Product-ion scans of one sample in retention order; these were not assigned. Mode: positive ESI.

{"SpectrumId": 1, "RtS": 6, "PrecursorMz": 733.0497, "mzs": [644.0116, 622.0286, 645.0142, 131.0013, 115.0359, 149.0105, 377.0100, 623.0313, 310.9867], "intensities": [10000, 2683, 1266, 815, 676, 660, 582, 451, 311]}

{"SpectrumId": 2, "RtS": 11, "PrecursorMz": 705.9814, "mzs": [644.0121, 705.9814, 602.0274, 645.0114, 623.0219, 622.0250, 646.0078], "intensities": [10000, 3474, 1854, 941, 561, 532, 434]}

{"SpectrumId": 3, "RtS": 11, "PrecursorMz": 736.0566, "mzs": [644.0123, 622.0311, 645.0118, 115.0368, 377.0194, 131.0025, 646.0272, 623.0247], "intensities": [10000, 3384, 1917, 1256, 1166, 947, 564, 468]}

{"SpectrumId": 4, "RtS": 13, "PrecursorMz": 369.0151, "mzs": [367.1104, 366.1091, 191.0772, 191.0397, 235.0568, 122.9247, 162.0450, 183.0508, 192.0546, 203.0537, 153.0407, 143.0198, 120.0015, 365.1048, 170.0328, 281.0681, 158.9973, 200.0444, 120.9649, 119.0183, 159.0485, 173.0352, 348.1035, 161.0294, 212.0464, 263.0631, 233.0538, 204.0597], "intensities": [10000, 7827, 5908, 3181, 1980, 1665, 1633, 1393, 1071, 1071, 1039, 885, 817, 811, 755, 755, 743, 730, 699, 656, 582, 582, 582, 576, 569, 563, 514, 483]}

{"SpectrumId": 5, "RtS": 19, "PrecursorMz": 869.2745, "mzs": [527.1589, 365.1061, 528.1615, 529.1652, 353.0918, 524.1492, 434.1172, 366.1076], "intensities": [10000, 2054, 2036, 622, 511, 383, 305, 302]}

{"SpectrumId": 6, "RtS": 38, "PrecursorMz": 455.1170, "mzs": [293.0628, 455.1168, 166.0840, 127.0377, 294.0663, 120.0814, 210.0495, 203.0573, 273.0994, 281.0707, 128.0422, 170.9982, 149.0164], "intensities": [10000, 9741, 4016, 3169, 1807, 1456, 1008, 734, 542, 472, 454, 454, 443]}

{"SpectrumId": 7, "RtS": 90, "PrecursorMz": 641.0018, "mzs": [602.0266, 603.0354, 582.0145], "intensities": [10000, 5376, 4387]}

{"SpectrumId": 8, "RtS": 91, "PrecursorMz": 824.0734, "mzs": [203.0524, 644.0087, 645.0115, 204.0570, 622.0394], "intensities": [10000, 6255, 1418, 967, 320]}

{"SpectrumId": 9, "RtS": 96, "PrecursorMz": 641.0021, "mzs": [602.0250, 603.0285], "intensities": [10000, 2549]}

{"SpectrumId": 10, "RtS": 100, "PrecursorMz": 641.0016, "mzs": [602.0187, 603.0311, 622.0400], "intensities": [10000, 4683, 2810]}

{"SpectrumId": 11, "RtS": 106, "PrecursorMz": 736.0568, "mzs": [644.0115, 622.0251, 115.0371, 131.0021, 602.0200, 645.0135, 623.0324, 149.0139], "intensities": [10000, 3975, 2188, 1488, 1005, 781, 740, 584]}

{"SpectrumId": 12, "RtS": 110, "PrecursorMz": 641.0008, "mzs": [602.0168], "intensities": [10000]}

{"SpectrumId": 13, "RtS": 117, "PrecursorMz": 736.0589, "mzs": [644.0114, 622.0317, 645.0150, 377.0201, 623.0280, 149.0144, 115.0346, 131.0000, 451.9244], "intensities": [10000, 1648, 1570, 1113, 636, 544, 535, 452, 439]}

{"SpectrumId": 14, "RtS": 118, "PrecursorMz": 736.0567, "mzs": [644.0103, 622.0295, 115.0349, 645.0049, 131.0002, 377.0158, 623.0311, 167.0260, 149.0129, 602.0266], "intensities": [10000, 2852, 1968, 1493, 1256, 930, 895, 712, 539, 385]}

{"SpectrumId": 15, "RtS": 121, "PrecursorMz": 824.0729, "mzs": [203.0527, 644.0108, 204.0565, 645.0089], "intensities": [10000, 5127, 1172, 676]}

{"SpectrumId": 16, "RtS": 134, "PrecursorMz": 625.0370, "mzs": [622.0286, 623.0314, 540.0066, 477.9899, 558.0172], "intensities": [10000, 1848, 1063, 443, 356]}

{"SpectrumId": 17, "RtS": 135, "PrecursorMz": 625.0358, "mzs": [622.0289, 623.0317, 540.0073, 477.9891, 558.0166], "intensities": [10000, 1732, 1135, 411, 393]}

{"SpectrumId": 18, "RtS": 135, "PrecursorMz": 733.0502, "mzs": [644.0099, 622.0291, 131.0003, 115.0372, 645.0112, 149.0104, 377.0194, 623.0391], "intensities": [10000, 3489, 1672, 1327, 1287, 767, 756, 508]}

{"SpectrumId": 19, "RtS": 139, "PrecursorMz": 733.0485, "mzs": [644.0107, 622.0344, 377.0173, 645.0155, 115.0372, 131.0016, 386.0250, 149.0094, 602.0172], "intensities": [10000, 3970, 1564, 1428, 1287, 1066, 814, 620, 498]}

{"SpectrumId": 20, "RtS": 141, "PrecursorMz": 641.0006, "mzs": [602.0190, 603.0250, 538.0053], "intensities": [10000, 5508, 2035]}

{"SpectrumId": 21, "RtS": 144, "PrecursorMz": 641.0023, "mzs": [602.0181, 307.4950], "intensities": [10000, 4521]}

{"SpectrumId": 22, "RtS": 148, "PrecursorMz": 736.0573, "mzs": [644.0116, 622.0259, 645.0180, 115.0374, 131.0014, 377.0154, 623.0286, 149.0080, 602.0294, 386.0230, 646.0198, 167.0195], "intensities": [10000, 2668, 1959, 1306, 1268, 1259, 873, 545, 489, 446, 432, 371]}

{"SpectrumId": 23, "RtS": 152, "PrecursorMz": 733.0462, "mzs": [644.0101, 622.0294, 131.0010, 377.0181, 645.0087, 115.0391], "intensities": [10000, 3430, 1880, 1740, 1180, 785]}

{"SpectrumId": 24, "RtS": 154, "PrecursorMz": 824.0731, "mzs": [203.0525, 644.0097, 645.0145, 646.0139, 204.0614], "intensities": [10000, 5610, 1006, 564, 520]}

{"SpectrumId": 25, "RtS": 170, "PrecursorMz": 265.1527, "mzs": [145.0285, 177.0546, 117.0333, 149.0596, 178.0605, 120.0806, 72.0804, 110.9756, 136.9314], "intensities": [10000, 7930, 2644, 1281, 1157, 413, 392, 316, 301]}

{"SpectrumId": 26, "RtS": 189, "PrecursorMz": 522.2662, "mzs": [279.1344, 246.0967, 327.1554, 309.1452, 307.1305, 280.1381, 180.0643, 319.1296, 468.2380, 261.1236, 192.0673, 438.2216, 198.1165, 345.1666, 291.1340, 241.1532, 220.0621, 328.1630, 228.0858, 210.0794, 355.1526, 132.1036, 450.2281, 439.2312, 309.1855, 201.1211, 308.1334, 289.1168], "intensities": [10000, 4402, 4299, 3291, 3223, 2661, 2512, 2328, 2123, 2075, 1959, 1802, 1741, 1727, 1714, 1686, 1399, 1338, 1311, 1256, 1147, 1133, 1133, 1113, 976, 942, 867, 840]}

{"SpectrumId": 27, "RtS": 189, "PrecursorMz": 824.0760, "mzs": [203.0525, 644.0085, 622.0298, 204.0565, 397.1434, 645.0160], "intensities": [10000, 5986, 1127, 984, 551, 477]}

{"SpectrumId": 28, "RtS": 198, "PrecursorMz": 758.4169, "mzs": [758.4144, 140.0685, 358.1379, 175.1191, 471.2209, 244.0939, 226.0822, 741.3782, 454.1987, 742.4012, 622.0325], "intensities": [10000, 2285, 927, 793, 414, 374, 258, 258, 240, 238, 205]}

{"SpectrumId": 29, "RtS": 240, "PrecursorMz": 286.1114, "mzs": [164.0830, 163.0753, 197.0624, 135.0801, 149.0574, 123.0446, 165.0870, 151.0589, 179.0509, 136.0862, 107.0826, 223.0907, 117.0691, 157.0284, 98.9755, 121.0640, 198.0650, 128.9999, 169.0688, 107.0468, 155.0177], "intensities": [10000, 9619, 5781, 2842, 1377, 1232, 1058, 952, 942, 792, 676, 643, 551, 536, 531, 440, 401, 382, 382, 372, 372]}

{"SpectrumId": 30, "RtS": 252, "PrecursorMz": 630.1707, "mzs": [331.1009, 483.1148, 303.0862, 325.0702, 337.0453, 627.3551, 487.1174, 365.2173, 476.1167, 484.1087, 177.0541, 337.2231, 332.1033, 155.0807, 185.0490, 395.0604, 326.0732, 512.2851, 615.1749, 622.0203, 628.3560, 301.0997, 109.0242], "intensities": [10000, 3938, 2942, 2590, 1098, 1076, 981, 886, 864, 856, 798, 790, 783, 746, 666, 644, 637, 629, 615, 615, 608, 600, 571]}

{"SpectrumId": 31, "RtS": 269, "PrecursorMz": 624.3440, "mzs": [622.0289, 540.0067, 477.9896, 558.0166], "intensities": [10000, 1213, 446, 368]}

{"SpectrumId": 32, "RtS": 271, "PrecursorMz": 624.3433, "mzs": [622.0287, 540.0063, 477.9897, 558.0173], "intensities": [10000, 1180, 451, 373]}

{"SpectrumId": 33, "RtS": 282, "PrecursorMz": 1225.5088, "mzs": [1225.5090, 655.2576, 449.0872, 631.2570, 468.2061, 451.1091, 797.3873, 699.3174, 619.2573, 781.3995, 799.4074, 798.3914, 1181.5087, 287.0376, 452.1107, 1207.4929, 815.4117, 700.3216, 405.1001, 656.2698, 737.3352, 1208.4974, 255.0461, 800.4158, 780.3963, 287.1142, 611.2755, 587.2026], "intensities": [10000, 1503, 1316, 1226, 1173, 960, 960, 875, 630, 528, 524, 522, 507, 477, 451, 439, 432, 398, 368, 358, 351, 349, 347, 332, 317, 281, 279, 268]}

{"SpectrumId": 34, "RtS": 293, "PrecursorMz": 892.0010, "mzs": [292.1299, 136.0760, 421.1731, 892.0029, 181.0969, 342.2393, 169.1350, 293.1330, 197.1284, 211.1451, 183.1504, 258.1086, 730.3751, 617.2899, 275.1020, 681.4186, 681.9202, 422.1777, 343.2451, 310.2141, 404.1489, 731.3725, 787.3946, 280.1688, 799.4896, 147.0430, 559.3302, 882.9951], "intensities": [10000, 6206, 5679, 5474, 3855, 3191, 2517, 1901, 1857, 1735, 1647, 1603, 1405, 1390, 1368, 1328, 1196, 1188, 1093, 1053, 983, 947, 914, 833, 741, 734, 675, 675]}

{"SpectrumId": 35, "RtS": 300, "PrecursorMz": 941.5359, "mzs": [292.1300, 941.5321, 421.1718, 136.0754, 181.0981, 441.3062, 211.1442, 169.1346, 231.1717, 730.3762, 275.1024, 197.1286, 730.9530, 258.1093, 825.9542, 293.1338, 617.2900, 422.1743, 324.2288, 826.4544, 310.2137, 882.9945, 264.1345, 183.1492, 826.9553, 615.8715, 787.3909, 731.4568], "intensities": [10000, 6484, 6313, 5933, 4082, 3259, 2299, 2296, 2280, 2251, 1807, 1586, 1458, 1350, 1329, 1265, 1133, 1100, 1074, 1071, 1031, 1008, 942, 903, 832, 811, 796, 742]}

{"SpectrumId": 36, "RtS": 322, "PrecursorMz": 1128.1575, "mzs": [1128.1500, 261.1611, 374.2442, 794.4099, 441.3078, 233.1651, 795.4109, 421.1761, 292.1303, 405.2148, 375.2473, 211.1458, 1103.6113, 665.3693, 231.1724, 258.1100, 1094.6760, 537.3106, 1069.6184, 442.3137, 534.2538, 136.0743, 1013.0778, 509.3102, 631.3515, 262.1620, 990.5261, 324.2264], "intensities": [10000, 6162, 6104, 4827, 4189, 2668, 2172, 2152, 2003, 1782, 1547, 1527, 1516, 1353, 1337, 1301, 1255, 1245, 1209, 1199, 1132, 1117, 1081, 1030, 999, 989, 989, 953]}

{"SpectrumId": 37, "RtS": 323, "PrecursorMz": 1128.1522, "mzs": [261.1605, 374.2484, 1128.1515, 441.3059, 794.4069, 233.1669, 292.1301, 665.3677, 421.1715, 258.1077, 231.1702, 534.2552, 262.1631, 405.2137, 509.3146, 795.4103, 249.1597, 1012.5732, 324.2303, 375.2462, 537.3094, 681.3253, 86.0967, 120.0802, 211.1444, 136.0747, 234.1694, 485.2786], "intensities": [10000, 6855, 6455, 4431, 4133, 4075, 3860, 2861, 2285, 1815, 1761, 1752, 1719, 1703, 1597, 1586, 1505, 1495, 1447, 1394, 1383, 1334, 1255, 1255, 1207, 1201, 1185, 1127]}

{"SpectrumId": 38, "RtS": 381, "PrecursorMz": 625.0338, "mzs": [622.0287, 623.0312, 540.0064, 477.9888, 558.0171], "intensities": [10000, 1865, 1143, 436, 377]}

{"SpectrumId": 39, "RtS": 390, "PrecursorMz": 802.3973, "mzs": [556.3034, 337.2747, 557.3069, 338.2794, 538.2926, 586.3127, 152.0694, 558.3115, 766.3790, 188.0918, 220.0360, 587.3171, 802.3926, 604.3206, 478.2873, 294.0731, 539.2934, 122.0624, 767.3707, 170.0801, 140.0691, 605.3243, 350.1505, 153.0714, 622.3330, 640.3366, 141.0725], "intensities": [10000, 9429, 2998, 2156, 1738, 1490, 1405, 920, 903, 869, 848, 839, 713, 662, 628, 611, 598, 550, 519, 502, 492, 472, 448, 380, 363, 360, 323]}

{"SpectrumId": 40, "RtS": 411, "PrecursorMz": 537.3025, "mzs": [483.2489, 104.1072, 537.3039, 146.9822, 502.3283, 337.2733, 184.0738, 86.0965, 455.1868, 473.1989, 509.7737, 337.2036, 502.2699], "intensities": [10000, 3203, 2224, 1309, 1140, 988, 739, 468, 448, 432, 386, 326, 310]}

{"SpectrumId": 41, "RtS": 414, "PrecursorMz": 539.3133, "mzs": [483.2487, 104.1072, 184.0735, 146.9816, 337.2761, 537.3033, 484.2524, 86.0980, 449.1949, 431.1927, 439.2224, 492.2399, 200.9530, 467.2044, 105.1133, 164.9922, 192.9605, 510.2529, 432.1825], "intensities": [10000, 3972, 3809, 2262, 2026, 1980, 1810, 1025, 862, 623, 611, 511, 468, 445, 394, 375, 363, 363, 321]}

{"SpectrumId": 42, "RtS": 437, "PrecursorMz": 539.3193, "mzs": [539.3198, 397.2939, 537.3407, 485.2687, 398.2981, 313.2781, 282.2797, 200.9512, 85.0269, 239.2357], "intensities": [10000, 2666, 1366, 981, 728, 639, 537, 434, 381, 367]}

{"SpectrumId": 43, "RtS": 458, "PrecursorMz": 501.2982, "mzs": [461.2643, 341.3052, 462.2672, 443.2541, 195.0034, 342.3086, 120.9660, 381.2982, 477.2285, 308.9453, 176.9900], "intensities": [10000, 5063, 2076, 1625, 1427, 733, 673, 664, 402, 357, 352]}

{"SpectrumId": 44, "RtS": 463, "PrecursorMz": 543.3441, "mzs": [487.2801, 104.1072, 341.3043, 146.9814, 488.2824, 86.0968, 443.2589], "intensities": [10000, 3591, 2334, 2244, 1509, 458, 424]}

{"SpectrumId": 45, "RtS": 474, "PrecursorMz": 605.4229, "mzs": [605.4227, 184.0738, 200.9524, 120.9661, 95.0869, 185.0789], "intensities": [10000, 3977, 579, 391, 307, 307]}

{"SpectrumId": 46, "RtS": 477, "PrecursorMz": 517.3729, "mzs": [517.3718, 184.0755, 132.9856, 128.9535], "intensities": [10000, 1067, 560, 527]}

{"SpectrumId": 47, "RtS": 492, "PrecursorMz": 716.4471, "mzs": [184.0736, 716.4471, 146.9822, 657.3730, 121.0272, 245.0162, 304.0938, 185.0742, 388.1838, 500.3103, 441.2453, 533.3548, 515.3599, 658.3752], "intensities": [10000, 1266, 1052, 901, 887, 626, 548, 537, 537, 408, 353, 338, 305, 305]}

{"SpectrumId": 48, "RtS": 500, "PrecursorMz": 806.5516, "mzs": [184.0741, 806.5551, 146.9812, 185.0775, 749.5090, 625.5173, 750.5000], "intensities": [10000, 1615, 656, 483, 459, 421, 330]}

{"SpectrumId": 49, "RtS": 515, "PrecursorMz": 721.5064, "mzs": [184.0734, 721.5057, 719.4371, 310.9284, 690.4751, 185.0752], "intensities": [10000, 4041, 1932, 627, 609, 527]}

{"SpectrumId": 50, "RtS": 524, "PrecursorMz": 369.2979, "mzs": [369.2985, 367.1788], "intensities": [10000, 491]}

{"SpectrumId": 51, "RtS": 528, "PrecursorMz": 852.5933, "mzs": [184.0732, 185.0775, 764.5173, 283.0181, 782.5749, 850.5692, 341.3020], "intensities": [10000, 720, 377, 364, 318, 310, 307]}

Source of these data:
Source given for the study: food metagenome
Mass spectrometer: maXis
Preparation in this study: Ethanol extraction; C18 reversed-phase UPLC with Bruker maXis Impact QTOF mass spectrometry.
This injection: extract: ethanol; material: food; method: C18 RP-UPLC, Bruker maXis Impact QTOF
Dataset: ONR - Human Diet - QTOF
Repository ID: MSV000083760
